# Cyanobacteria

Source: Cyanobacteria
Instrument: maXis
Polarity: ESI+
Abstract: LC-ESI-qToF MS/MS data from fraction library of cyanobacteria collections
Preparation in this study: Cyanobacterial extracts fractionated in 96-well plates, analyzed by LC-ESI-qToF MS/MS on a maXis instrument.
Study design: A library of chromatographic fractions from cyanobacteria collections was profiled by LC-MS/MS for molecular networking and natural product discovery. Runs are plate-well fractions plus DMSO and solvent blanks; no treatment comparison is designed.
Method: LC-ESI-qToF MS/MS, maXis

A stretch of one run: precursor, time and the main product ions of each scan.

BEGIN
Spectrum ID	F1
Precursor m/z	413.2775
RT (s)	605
       MZ    height
 410.4714       100
 371.1591        57
 411.4711        52
 301.1435        44
 411.3220        39
 111.1176        35
 349.1920        34
 394.7412        34
 239.0909        33
 410.2490        31
 297.8068        30
 175.0777        29
 256.9573        29
 326.7623        27
 347.8804        27
 118.1575        26
 273.1106        26
 343.9714        26
 411.2574        26
 189.0118        24
 280.1014        24
  98.9752        24
END

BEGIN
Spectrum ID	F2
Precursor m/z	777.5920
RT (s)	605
       MZ    height
 763.4934       100
 511.2805        64
 158.1079        60
 764.5081        57
 535.2822        54
 289.2247        46
 626.7759        46
 742.5762        46
 383.2753        44
 437.2611        43
 683.2937        43
 483.2565        42
 638.6758        42
 733.5034        42
 444.1508        41
 682.3004        41
 194.9988        40
 313.2695        40
 506.5370        40
 305.1640        39
 147.1193        38
 315.1956        38
END

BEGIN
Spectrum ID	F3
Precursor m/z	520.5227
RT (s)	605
       MZ    height
 473.3157       100
 361.1925        55
 305.1284        24
 474.3246        22
 518.3963        21
 475.3240        18
 264.2698        18
 249.0684        15
 520.5233        14
 417.2571        12
 518.3385        11
 324.9947        10
 518.3773        10
 480.2617        10
 100.0294         9
 418.2817         9
 321.9520         9
 337.7469         9
 451.3802         9
 256.2623         9
 418.2475         9
 354.3246         8
END

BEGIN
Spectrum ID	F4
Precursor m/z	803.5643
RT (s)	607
       MZ    height
 413.2668       100
 414.2699        53
 430.9096        11
 547.2666        11
 799.5192        11
 302.1465        11
 733.5457        10
 411.4769         9
 301.1352         9
 801.0201         8
 801.5073         8
 335.2424         8
 150.0645         7
 714.4022         7
 283.0905         7
 670.3698         7
 199.1450         7
 362.7509         7
 216.9304         7
 258.0911         7
 307.1454         7
 286.2975         6
END

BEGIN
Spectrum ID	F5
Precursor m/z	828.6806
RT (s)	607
       MZ    height
 666.6003       100
 648.5891        39
 667.6108        36
 262.2526        32
 280.2680        21
 298.2759        19
 631.5917        15
 430.9274        14
 814.5223        14
 613.5722        13
 268.2619        13
 649.6017        13
 605.5235        12
 668.6127        12
 586.0438        11
 497.3337        11
 150.9411        11
 603.4243        11
 452.4226        10
 813.4688        10
 182.8811        10
 529.8132        10
END

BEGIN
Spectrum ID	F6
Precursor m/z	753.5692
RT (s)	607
       MZ    height
 313.2686       100
 413.2687        96
 709.4052        76
 414.2740        70
 239.2406        65
 284.0490        60
 430.9291        58
 749.5332        58
 195.0127        57
 467.3993        55
 477.2872        55
 501.2648        54
 353.2838        53
 479.1239        53
 233.2309        52
 320.2366        52
 494.2715        52
 160.9737        51
 301.1320        51
 575.5223        51
 360.9525        49
 529.3277        48
END

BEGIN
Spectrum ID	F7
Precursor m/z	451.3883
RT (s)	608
       MZ    height
 413.2641       100
 449.1898        30
 449.7840        26
 434.3186        24
 428.2510        23
 289.0920        21
 306.2246        21
 425.2374        21
 177.0153        19
 217.1645        19
 449.2794        19
 379.7525        18
 436.1871        18
 441.8041        18
 445.7788        18
  97.0989        17
 317.1945        17
 384.2453        17
 297.0991        17
 282.9258        16
 291.1532        16
 362.4356        16
END

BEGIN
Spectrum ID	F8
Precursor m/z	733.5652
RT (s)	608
       MZ    height
 313.2765       100
 314.2769        83
 570.5123        76
 390.8511        67
 243.2071        63
 127.1487        59
 211.2106        59
 731.4537        59
 692.9926        58
 698.5063        57
 280.2527        54
 327.2331        53
 495.5692        53
 611.4332        53
 226.9505        52
 506.1955        52
 331.2845        51
 570.5693        51
 165.1004        49
 270.2069        49
 489.3272        49
 267.2152        48
END

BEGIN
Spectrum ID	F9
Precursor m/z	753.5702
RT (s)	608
       MZ    height
 313.2693       100
 575.5003        64
 462.8741        51
 751.5286        51
 751.6321        46
 701.5590        45
 259.1949        43
 155.1064        42
 244.2262        40
 110.1022        39
 291.1905        39
 501.2641        39
 227.2000        38
 335.2453        37
 341.3145        37
 129.9674        36
 177.1689        36
 325.2451        36
 403.3237        35
 468.3755        35
 535.3605        35
 250.1810        34
END

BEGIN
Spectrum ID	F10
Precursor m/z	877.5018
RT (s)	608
       MZ    height
 451.3743       100
 452.3845        33
 861.4704        20
 651.4573        18
 859.4471        13
 652.4663        12
 489.4460        11
 863.4881        11
 583.2466        11
 137.9787        10
 874.7359        10
 119.0828        10
 720.5101         9
 857.4106         9
 200.0387         9
 301.2057         9
 862.4664         9
 242.9279         8
 310.1588         8
 353.2584         8
 400.8016         8
 557.3779         8
END

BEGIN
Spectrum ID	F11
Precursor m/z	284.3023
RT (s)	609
       MZ    height
  95.0855       100
 282.2806        75
 266.2885        69
 248.1703        58
 268.1660        57
 243.1377        52
 162.9363        50
 122.0615        50
 247.1712        50
 281.8723        49
 207.1322        42
 174.0226        40
 192.8808        40
 203.0393        40
 245.8671        40
 167.1808        38
 209.9229        38
 233.8995        38
 166.0992        37
 282.7752        37
 146.9355        36
 217.0677        36
END

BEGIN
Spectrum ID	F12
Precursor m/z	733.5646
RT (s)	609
       MZ    height
 401.2866       100
 561.4481        63
 570.4679        61
 219.9686        58
 226.9579        50
 115.0325        47
 175.9577        45
 313.2713        45
 314.2663        45
 661.4116        45
 237.1770        44
 267.9640        43
 615.3865        43
  56.9110        42
 628.4199        42
 325.1518        41
 731.6595        41
 570.5027        40
 573.5015        40
 298.2838        39
 330.2679        39
 331.2824        39
END

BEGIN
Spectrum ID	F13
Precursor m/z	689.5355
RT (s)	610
       MZ    height
 266.2791       100
 355.1222        65
 363.1786        63
 670.3890        60
 671.5077        60
 685.4320        60
 148.9763        59
 263.1704        57
 231.0834        56
 235.9586        56
 621.3452        56
 631.3820        56
 685.5884        56
 467.3683        55
 485.6969        55
 362.9245        51
 156.0969        49
 236.9900        49
 557.0338        49
 612.4868        49
 308.8353        48
 354.6722        48
END

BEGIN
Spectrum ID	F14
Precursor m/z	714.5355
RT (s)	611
       MZ    height
 552.4625       100
 553.4645        48
 262.2523        48
 280.2631        27
 263.2455        27
 534.4509        24
 298.2781        18
 696.5035        13
 227.2003        12
 516.4437        12
 554.4721        11
  95.0838        10
 535.4559        10
 697.5162         8
 711.4691         7
 250.2792         7
 678.4967         7
 254.2114         7
 454.2534         6
 369.2084         6
 169.1195         6
 313.2940         6
END

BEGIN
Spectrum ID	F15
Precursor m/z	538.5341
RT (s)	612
       MZ    height
 264.2683       100
 265.2718        44
 520.5075        39
 521.5088        35
 282.2759        25
 536.5779        15
 252.2667        13
 502.4985        10
 208.2082        10
 522.5266        10
 536.6106         9
 209.2117         7
 482.2658         7
 503.5117         7
 278.2990         7
 284.2873         7
 129.9858         7
 265.9745         7
 536.3397         7
 193.0029         6
 311.2962         6
 336.9240         6
END

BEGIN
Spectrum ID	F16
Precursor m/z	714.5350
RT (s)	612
       MZ    height
 552.4610       100
 262.2519        37
 280.2602        31
 553.4633        29
 534.4485        22
 298.2716        18
 263.2491        12
 554.4724         9
 697.5055         8
 516.4340         8
 281.2600         7
 535.4550         7
 696.4892         6
 135.1140         6
 570.4756         6
 227.2031         5
 299.2701         5
  95.0827         5
 209.1925         5
 314.2318         4
 296.2179         4
 555.4732         4
END

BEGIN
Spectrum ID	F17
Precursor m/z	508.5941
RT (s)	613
       MZ    height
 475.2925       100
 256.3191        95
 236.1299        87
 492.5507        84
 506.7554        84
 381.2005        82
 318.7844        78
 506.5235        75
 300.9985        71
 386.2219        71
 257.3078        69
 271.3138        69
 403.2398        69
 330.9844        67
 469.3581        67
 164.9188        64
END

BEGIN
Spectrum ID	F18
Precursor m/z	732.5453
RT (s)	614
       MZ    height
 570.4720       100
 552.4619        69
 571.4755        42
 553.4654        30
 401.2894        15
 714.5157        14
 331.2838        12
 280.2598        10
 313.2714        10
 715.5204         9
 402.2892         8
 262.2503         7
 572.4766         6
 263.2390         6
 298.2738         6
 239.2391         6
 226.9580         5
 534.4498         5
 227.1971         4
END

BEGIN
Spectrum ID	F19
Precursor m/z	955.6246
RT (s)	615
       MZ    height
 226.9506       100
 699.3641        66
 753.5458        62
 728.8376        58
 951.5866        55
 699.3325        52
 575.2057        50
 313.0157        47
 460.3096        47
 700.3764        47
 294.2217        46
 786.6204        46
 841.4842        46
 952.6335        46
 887.4810        44
 931.4187        44
 158.9575        43
 589.2330        43
 608.8684        43
 336.9209        41
 484.2697        41
 660.3835        41
END

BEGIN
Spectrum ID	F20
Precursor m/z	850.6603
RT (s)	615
       MZ    height
 552.4624       100
 313.2715        55
 587.4604        49
 262.2571        41
 280.2641        40
 694.5972        40
 813.4871        31
 603.4662        30
 507.3595        28
 653.3990        28
 784.5229        28
 424.8855        27
 848.4940        26
 654.3893        25
 227.1964        24
 588.4567        23
 165.1707        23
 814.4739        23
 301.1132        23
 570.4733        23
 847.5109        23
 674.5867        22
END

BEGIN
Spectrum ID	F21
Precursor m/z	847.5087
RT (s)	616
       MZ    height
 829.4758       100
 587.4626        99
 757.4099        98
 813.4861        96
 603.4614        89
 349.2278        83
 845.4938        77
 815.4978        76
 588.4639        67
 226.9530        61
 407.1388        61
 545.8011        50
 249.0057        49
 181.0127        47
 279.0532        47
 127.0348        46
 501.1806        46
 586.9598        46
 279.1928        45
 326.2876        45
 238.9187        44
 264.2570        44
END

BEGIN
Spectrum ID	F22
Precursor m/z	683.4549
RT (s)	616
       MZ    height
 681.4200       100
 294.1807        90
 681.5422        90
 314.2828        89
 149.1395        84
 351.2070        84
 263.2195        82
 613.3604        82
 318.0642        80
 507.3958        80
 578.3700        80
 311.2120        79
 359.0079        79
 463.3250        79
 219.1669        77
 571.7693        77
 597.3871        72
 475.8623        71
 484.2784        71
 239.2325        67
  91.0519        66
 207.0296        66
END

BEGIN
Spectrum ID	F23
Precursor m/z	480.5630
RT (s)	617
       MZ    height
 228.2665       100
 474.8073       100
 478.0741        95
 175.1009        89
 372.1662        73
 148.9862        71
 149.1247        71
 254.0620        71
 421.2457        71
 435.3442        71
 195.1348        68
 321.2450        68
 384.9054        68
 265.0661        66
 388.3217        66
 344.2332        64
 380.2922        64
 394.9939        64
 242.2810        45
END

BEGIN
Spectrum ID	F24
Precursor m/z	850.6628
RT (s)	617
       MZ    height
 552.4598       100
 694.5942        50
 676.5906        47
 838.6497        39
 587.4666        33
 226.9496        31
 570.4680        29
 787.4682        28
 316.2810        25
 588.4648        24
 813.4908        24
 442.8678        23
 714.5665        23
 299.2060        22
 713.1946        22
 718.5196        22
 847.5216        22
 296.2175        21
 820.6301        21
 123.1194        21
 223.1386        21
 337.2786        21
END

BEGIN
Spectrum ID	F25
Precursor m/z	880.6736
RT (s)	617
       MZ    height
 877.7121       100
 877.4890        84
 815.5139        76
 861.4732        72
 635.4671        70
 651.4602        63
 321.2700        62
 556.4955        56
 569.2538        56
 288.9232        53
 294.9489        53
 305.2502        53
 877.8595        53
 185.0432        52
 571.4688        51
 583.2377        50
 650.3062        50
 299.0821        49
 718.6316        49
 248.2491        48
 363.0084        48
 512.2817        48
END

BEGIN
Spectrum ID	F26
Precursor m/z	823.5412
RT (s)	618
       MZ    height
 666.6028       100
 735.4270        83
 753.5468        51
 399.1644        50
 805.5089        44
 754.5475        37
 511.2895        35
 667.5988        35
 821.5949        34
 471.1778        30
 821.4662        28
 226.9585        27
 647.5032        26
 583.3044        26
 736.4343        25
 387.0885        24
 654.3956        24
 648.6005        23
 315.0718        23
 329.0836        23
 457.1805        22
 559.3918        22
END

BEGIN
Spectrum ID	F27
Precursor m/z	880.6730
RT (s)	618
       MZ    height
 500.3230       100
 861.4823       100
 862.4644        98
 540.2401        93
 863.4604        89
 613.2664        88
 228.9527        86
 413.2307        82
 140.9734        81
 149.1078        81
 265.1181        81
 212.9968        79
 259.0832        79
 280.2745        79
 878.5618        79
 158.9574        77
 651.4591        77
 718.5276        77
 558.4648        75
 709.8132        75
 253.1082        74
 317.1631        74
END

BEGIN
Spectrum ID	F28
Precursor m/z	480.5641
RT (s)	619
       MZ    height
 441.2960       100
 373.2191        57
 272.0360        55
 302.1154        53
 240.8945        52
 341.1934        52
 273.0842        51
 276.9491        49
 456.7422        49
 112.0468        47
 155.0645        47
 356.1475        46
 239.2386        45
 272.2035        45
 366.9096        45
 442.2986        45
 444.0835        44
 458.0959        44
 275.0248        43
 285.0561        40
 441.3322        40
 478.3540        39
END

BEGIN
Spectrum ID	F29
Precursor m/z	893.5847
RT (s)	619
       MZ    height
 766.5093       100
 875.5485        51
 767.5112        32
 876.5572        28
 500.3216        13
 387.2485        12
 877.5619         9
 878.6378         9
 635.4656         9
 768.5132         8
 511.2862         7
 557.3019         6
 619.3039         6
 700.5197         6
 754.5101         6
 587.4417         6
 651.4757         6
 699.5073         6
 333.2338         5
 878.9512         5
 877.4757         5
 501.3333         5
END

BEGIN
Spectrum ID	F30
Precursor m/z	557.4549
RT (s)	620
       MZ    height
 249.2881       100
 452.8202        59
 419.3932        55
 287.1768        54
 388.8356        54
 229.0068        53
 465.7909        53
 352.8945        51
 133.9801        49
 363.9326        49
 425.2502        49
 517.0044        49
 343.9341        47
 411.2851        47
 406.1269        46
 418.8513        46
 554.3683        46
 554.5019        46
 555.8712        46
 493.0107        45
 554.8654        45
 339.7576        44
END

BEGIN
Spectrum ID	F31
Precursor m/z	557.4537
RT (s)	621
       MZ    height
 554.3763       100
 554.5934        68
 555.3282        63
 281.0878        54
 520.3249        51
 555.3125        48
 267.1406        45
 158.9629        44
 271.8979        44
 372.2620        44
 210.7514        43
 288.9310        43
 222.1941        42
 553.3541        42
 284.2600        40
 405.2489        39
 535.9321        38
 469.3154        38
 555.3474        38
 228.1582        37
 341.3221        36
 370.2794        36
END

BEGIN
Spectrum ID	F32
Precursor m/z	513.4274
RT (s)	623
       MZ    height
 226.9493       100
 510.8488        80
 510.5743        80
 238.0735        57
 511.2723        46
 158.9631        43
 509.5790        42
 187.0819        41
 305.1843        41
 464.9534        41
 511.2143        40
 375.2554        38
 313.2771        35
 243.8470        34
 379.9194        34
 142.9343        33
 354.7774        33
 444.2298        33
 254.2935        33
 426.8109        33
 427.7242        31
 268.1401        30
END

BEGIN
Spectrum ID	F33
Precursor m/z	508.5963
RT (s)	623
       MZ    height
 506.5710       100
 173.0919        96
 232.1315        96
 321.8729        91
 451.7998        80
 280.2308        78
 459.3144        78
 229.7813        76
 457.4735        75
 505.3766        75
 226.9512        73
 414.7877        73
 475.3188        73
 171.0581        71
 332.2023        71
 371.1530        71
 141.0512        69
 265.9610        69
 303.2195        69
 491.4383        69
 315.1385        67
 175.9578        65
END

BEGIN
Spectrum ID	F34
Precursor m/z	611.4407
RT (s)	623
       MZ    height
 609.3954       100
 269.9683        79
 331.2526        79
 590.7112        78
 601.4254        75
 117.0888        74
 277.2635        71
 306.8954        69
 105.0635        68
 191.1132        63
 472.8877        63
 608.5001        63
 526.8480        61
 572.5394        61
 608.9370        60
 474.9370        58
 527.3414        58
 473.2513        57
 510.5530        57
 609.3473        57
 516.2848        56
 293.1161        53
END

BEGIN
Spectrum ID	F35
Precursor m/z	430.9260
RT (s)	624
       MZ    height
 226.9506       100
 158.9644        26
 429.3232        17
 428.2867        12
 228.9561        11
 252.8782        11
 227.9548        11
 429.1739        10
 415.2513        10
 345.0903         9
 320.8654         9
 428.2238         7
 428.3407         7
 242.0509         7
  90.9777         7
 123.1149         7
 209.0962         7
 222.1467         7
 342.2088         7
 427.8231         7
 311.2960         6
 360.3398         6
END

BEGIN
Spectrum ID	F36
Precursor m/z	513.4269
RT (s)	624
       MZ    height
 308.8845       100
 510.5732       100
 252.9148        77
 114.0783        68
 494.4169        68
 511.3459        65
 175.9895        64
 285.2416        63
 354.8412        63
 425.7632        62
 510.3445        62
 374.7776        60
 375.8688        60
 511.5565        60
 453.7925        58
 511.3220        58
 352.7112        56
 242.9218        55
 310.8990        55
 408.7702        53
 508.5988        53
 379.8885        50
END

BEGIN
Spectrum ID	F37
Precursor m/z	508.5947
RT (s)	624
       MZ    height
 442.2982       100
 349.2659        95
 445.3968        93
 399.7307        91
 142.9537        84
 397.1009        84
 142.0624        80
 444.3474        80
 296.1395        78
 488.2539        76
 505.7929        75
 256.3016        71
 346.0522        71
 473.5286        67
 505.3902        65
 327.0317        64
 506.5663        45
END

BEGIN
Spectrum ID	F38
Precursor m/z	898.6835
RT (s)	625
       MZ    height
 502.3342       100
 503.3333        29
 829.5010        15
 861.4762        13
 783.5575        12
 895.4695        10
 710.5035        10
 766.5048        10
 754.5656         9
 699.5156         9
 339.1984         8
 782.5352         8
 226.9496         8
 880.6536         8
 479.3367         7
 657.4282         7
 756.5220         7
 685.4713         7
 503.6110         7
 504.3454         7
 877.4705         7
 670.4445         7
END

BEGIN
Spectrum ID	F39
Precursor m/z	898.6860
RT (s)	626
       MZ    height
 502.3343       100
 503.3392        31
 684.4642         9
 670.4525         8
 726.5043         8
 558.3250         7
 652.4632         7
 756.5206         7
 583.2480         6
 880.6527         6
 881.6548         6
 504.3398         6
 757.5336         6
 896.6415         5
 594.4752         5
 862.4891         5
 765.5918         4
 259.0839         4
 566.8846         4
 861.4855         4
 636.4655         4
 727.5196         4
END

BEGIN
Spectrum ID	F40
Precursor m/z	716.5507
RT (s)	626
       MZ    height
 554.4799       100
 264.2676        48
 555.4813        38
 282.2838        31
 227.2031        26
 536.4692        22
 300.2893        21
 272.2261        21
 109.1042        13
 210.9277        11
 254.2808        11
 265.2726        11
 158.9647        11
 243.1731        11
 113.0962        10
 555.5519        10
 580.8477        10
 673.5469        10
 289.1802        10
 149.1295        10
 283.2926        10
 714.2416        10
END

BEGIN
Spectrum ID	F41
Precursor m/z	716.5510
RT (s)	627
       MZ    height
 554.4768       100
 555.4831        33
 282.2771        27
 264.2668        24
 536.4641        16
 300.2875        15
 265.2703        13
 556.4810        11
 537.4733        10
 227.1996        10
 252.2729         9
 283.2814         8
 698.5202         8
 314.2322         8
 301.2897         8
 296.2226         8
 284.2837         7
 699.5174         7
 714.5530         7
 226.9514         6
 252.8738         6
  95.0882         6
END

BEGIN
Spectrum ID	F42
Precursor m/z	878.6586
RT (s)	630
       MZ    height
 635.4713       100
 863.4953        80
 397.2369        77
 842.6879        69
 748.5217        66
 539.4729        65
 860.4636        64
 227.1976        62
 514.4290        61
 858.1998        61
 876.6741        60
 714.6307        56
 678.5880        51
 217.1006        49
 282.2858        49
 157.1036        49
 373.2634        49
 158.9600        47
 399.1389        47
 553.2990        47
 779.5641        47
 611.3708        46
END

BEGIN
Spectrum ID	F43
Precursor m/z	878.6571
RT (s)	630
       MZ    height
 861.4709       100
 714.6325        99
 554.4835        88
 680.6035        62
 226.9526        54
 858.6706        46
 696.6221        42
 555.4725        41
 875.5399        38
 313.2830        36
 791.5334        36
 651.4658        35
 573.4805        33
 636.4698        32
 715.6172        31
 285.2419        30
 326.8734        30
 253.2853        29
 678.6259        29
 255.2116        29
 862.4836        28
 676.8879        28
END

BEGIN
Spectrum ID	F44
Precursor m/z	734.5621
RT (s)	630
       MZ    height
 572.4841       100
 554.4768        48
 264.2663        26
 573.4996        21
 555.4803        20
 282.2761        16
 574.4955        16
 716.5284        16
 227.2002        12
 209.1884        12
 536.4581        11
 556.4824        11
 226.9473        11
 227.2392        11
 109.1042        10
 430.9368         9
 318.2412         9
 158.9736         8
 283.2819         8
 732.3493         8
 314.2630         8
 488.3287         8
END

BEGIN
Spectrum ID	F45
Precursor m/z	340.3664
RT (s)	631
       MZ    height
 338.3502       100
 301.2163        68
 263.1254        58
 240.2315        56
 301.0713        55
 209.1020        49
 257.7487        49
 162.9441        44
 250.1246        44
END

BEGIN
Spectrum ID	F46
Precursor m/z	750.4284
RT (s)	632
       MZ    height
 709.3792       100
 711.3817        51
 710.3873        40
 747.8613        26
 226.9501        21
 712.3792        16
 591.5050        13
 109.0980        10
 712.4810        10
 265.1114        10
 653.3038        10
 746.8452        10
 682.4017        10
 388.8591         9
 469.9235         9
 494.5571         9
 689.5029         9
 714.9813         9
 307.9478         9
 748.8470         9
 158.9657         9
 287.1498         9
END

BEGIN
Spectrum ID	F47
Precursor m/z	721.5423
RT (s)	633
       MZ    height
 226.9458       100
 685.4324        53
 494.5539        47
 719.4760        44
 222.1941        41
 636.4032        40
 540.4521        39
 298.2289        38
 446.8848        38
 385.2566        36
 253.8462        34
 441.2899        33
 465.1294        32
 466.5383        32
 582.4493        32
 187.0546        31
 265.1858        31
 480.5580        31
 554.4359        31
 495.0365        30
 304.1039        29
 435.2110        29
END

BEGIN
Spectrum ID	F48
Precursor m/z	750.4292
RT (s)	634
       MZ    height
 709.3782       100
 711.3837        68
 710.3870        46
 712.3801        29
 748.8522        14
 226.9497        13
 683.4421        13
 746.8477        12
 747.8561        12
 714.4117        11
 425.1842        10
 714.6352        10
 494.5742        10
 619.4271        10
 378.8999         9
 613.4381         9
 693.3304         9
 158.9597         9
 613.3494         9
 646.9451         9
 653.3300         9
 285.1801         9
END

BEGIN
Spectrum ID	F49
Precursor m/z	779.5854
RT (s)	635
       MZ    height
 226.9504       100
 777.5671        60
 775.8932        53
 362.9180        50
 498.8957        47
 457.2770        43
 442.8625        41
 158.9594        38
 332.2199        38
 344.1807        38
 516.2568        38
 743.0726        38
 756.8511        38
 263.1313        37
 518.3662        35
 567.5396        35
  98.0267        34
 155.0690        34
 364.3131        34
 368.8744        34
 708.4861        33
 718.8433        33
END

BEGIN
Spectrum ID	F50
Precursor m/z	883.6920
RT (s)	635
       MZ    height
 226.9540       100
 880.6583        51
 862.5812        49
 879.5947        41
 880.5543        41
 879.5590        35
 456.7834        31
 156.9982        30
 441.2867        29
 495.5583        29
 200.9487        29
 147.8318        28
 438.2090        28
 547.2727        28
 500.3208        28
 671.3934        27
 879.5325        26
 881.1745        26
 287.8950        25
 498.3090        25
 231.0286        24
 243.9492        24
END

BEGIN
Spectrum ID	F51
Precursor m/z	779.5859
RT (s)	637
       MZ    height
 226.9517       100
 777.5687        71
 365.1382        57
 775.8762        56
 362.9268        55
 777.4789        52
 456.8348        50
 777.8677        50
 134.9815        47
 646.8435        47
 151.1070        45
 306.9179        45
 472.9305        45
 301.2125        44
 497.2881        44
 574.8318        43
 230.1463        42
 255.0650        42
 510.8511        42
 733.6901        42
 489.3665        41
 509.4648        41
END

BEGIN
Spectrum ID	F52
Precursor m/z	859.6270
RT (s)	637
       MZ    height
 441.2957       100
 442.3009        26
 226.9497        13
 315.1512         9
 680.6186         9
 443.2978         9
 592.8298         8
 553.7748         8
 247.2055         8
 442.3562         7
 664.6347         7
 575.9393         7
 663.6038         7
 327.2257         7
 355.2007         7
 556.4899         7
 158.9671         6
 275.2553         6
 561.3315         6
 551.1271         6
 484.2420         6
 553.5500         6
END

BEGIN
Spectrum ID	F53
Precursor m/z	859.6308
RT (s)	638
       MZ    height
 441.2991       100
 442.2993        56
 226.9501        24
 443.3053        19
 680.6168        15
 362.9167        10
 682.6218        10
 264.2630        10
 444.3012        10
 363.9151         9
 147.1191         9
 473.3207         9
 856.6468         9
 628.2657         9
 176.9201         9
 606.6252         9
 200.9548         8
 373.2457         8
 572.5015         8
 827.0369         8
 856.5141         8
 314.2762         8
END

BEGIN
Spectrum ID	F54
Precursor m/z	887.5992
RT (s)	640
       MZ    height
 226.9496       100
 494.5653        93
 298.9200        60
 469.3451        60
 885.5550        51
 374.2188        49
 414.7631        45
 195.0011        43
 260.9408        43
 406.8969        42
 433.9329        42
 494.1111        42
 754.5372        42
 487.3083        41
 573.2822        41
 313.2755        39
 411.1555        39
 711.3770        39
 314.2662        38
 400.2757        37
 483.3360        37
 576.2787        37
END

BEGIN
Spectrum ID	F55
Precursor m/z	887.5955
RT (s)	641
       MZ    height
 158.9617       100
 226.9531        69
 495.5683        69
 885.5579        59
 592.8419        47
 575.2622        41
 754.5698        41
 439.2773        40
 217.1207        39
 500.4094        39
 515.3194        38
 356.9063        37
 510.7737        37
 288.1895        35
 548.2722        35
 744.8495        35
 219.2109        34
 278.2455        34
 467.5408        34
 817.6086        34
 163.0813        34
 583.8867        34
END

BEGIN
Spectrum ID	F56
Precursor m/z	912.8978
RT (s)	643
       MZ    height
 494.5648       100
 495.5710        33
 583.2410        17
 909.6459        15
 683.3640        12
 848.5190        11
 498.9239        10
 779.5583        10
 711.3109         9
 710.3066         8
 824.7557         8
 575.4059         8
 707.2070         8
 362.1786         8
 587.2054         8
 631.3388         8
 139.0330         7
 847.5511         7
 571.1696         7
 640.8044         7
 872.5375         7
 911.3855         7
END

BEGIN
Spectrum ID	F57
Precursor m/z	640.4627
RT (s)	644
       MZ    height
 467.3806       100
 313.2765        63
 295.1299        48
 637.4149        48
 156.1148        43
 268.0260        43
 637.5694        43
 141.0213        42
 155.0965        42
 327.0423        41
 200.9490        40
 239.2413        40
 327.8310        40
 637.9303        40
 223.0921        39
 430.9242        38
 465.2194        38
 494.3414        38
 619.3625        38
 231.1984        38
 472.1824        38
 283.2751        37
END

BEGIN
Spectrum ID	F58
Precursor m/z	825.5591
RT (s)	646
       MZ    height
 583.3102       100
 511.2879        95
 399.1625        68
 329.0834        57
 387.0901        51
 584.3130        41
 461.3594        36
 319.2605        34
 377.2688        30
 499.2294        29
 822.5977        29
 683.3915        28
 199.0212        28
 512.2900        28
 809.5376        28
 625.3508        28
 821.5948        27
 226.9500        26
 443.1528        25
 315.0693        25
 316.0746        25
 823.5281        25
END

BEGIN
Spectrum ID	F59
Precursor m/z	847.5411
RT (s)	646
       MZ    height
 533.2710       100
 675.3687        85
 409.0739        80
 226.9505        79
 421.1455        76
 844.0826        62
 337.0512        48
 236.9951        43
 607.2869        40
 844.4527        40
 843.5227        39
 558.1302        39
 301.2126        38
 513.4397        37
 619.3008        37
 146.1141        35
 369.9882        35
 393.1180        35
 433.3570        35
 465.1465        35
 491.4429        35
 508.1887        35
END

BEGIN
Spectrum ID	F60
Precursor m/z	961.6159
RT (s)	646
       MZ    height
 659.3568       100
 313.2733        41
 660.3658        38
 157.0459        32
 538.2566        32
 957.5646        31
 705.3513        30
 397.2317        29
 753.5433        29
 799.5551        29
 529.2202        28
 488.2449        28
 183.1204        27
 227.9541        26
 535.4068        26
 809.2582        26
 362.9315        26
 485.1801        26
 557.8669        26
 316.1639        25
 894.8703        25
 894.6084        24
END

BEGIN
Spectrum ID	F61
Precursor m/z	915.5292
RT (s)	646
       MZ    height
 494.5658       100
 495.5673        55
 911.5947        26
 226.9512        22
 534.2587        18
 711.3004        17
 847.5079        16
 911.5552        15
 496.5674        14
 828.4509        13
 176.0035        12
 536.3144        12
 592.2821        12
 313.2898        12
 362.9133        12
 295.0452        12
 884.5527        11
 912.6470        11
 270.9928        11
 277.0365        11
 156.9822        10
 533.2674        10
END

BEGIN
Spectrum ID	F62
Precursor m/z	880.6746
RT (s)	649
       MZ    height
 226.9497       100
 752.5311        35
 815.5266        33
 699.4408        30
 441.2851        27
 878.6348        26
 313.2754        26
 481.3643        26
 717.3680        26
 877.7574        26
 378.9021        25
 676.8806        25
 321.8654        24
 326.2938        24
 680.4124        24
 437.1766        24
 818.5179        24
 339.1928        23
 373.2989        23
 584.2367        23
 571.3725        23
 878.5006        23
END

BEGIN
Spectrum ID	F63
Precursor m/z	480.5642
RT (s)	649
       MZ    height
 441.2959       100
 442.2923        58
 256.2965        29
 242.2818        24
 478.3234        24
 196.9988        23
 228.2690        22
 229.2624        22
 156.1416        21
 159.9698        21
 413.3576        21
 305.8101        20
 177.1131        19
 123.0441        19
 478.0340        18
 120.8660        17
 158.9595        17
 433.3524        17
 446.2744        17
 167.0315        16
 249.7717        16
 252.8733        16
END
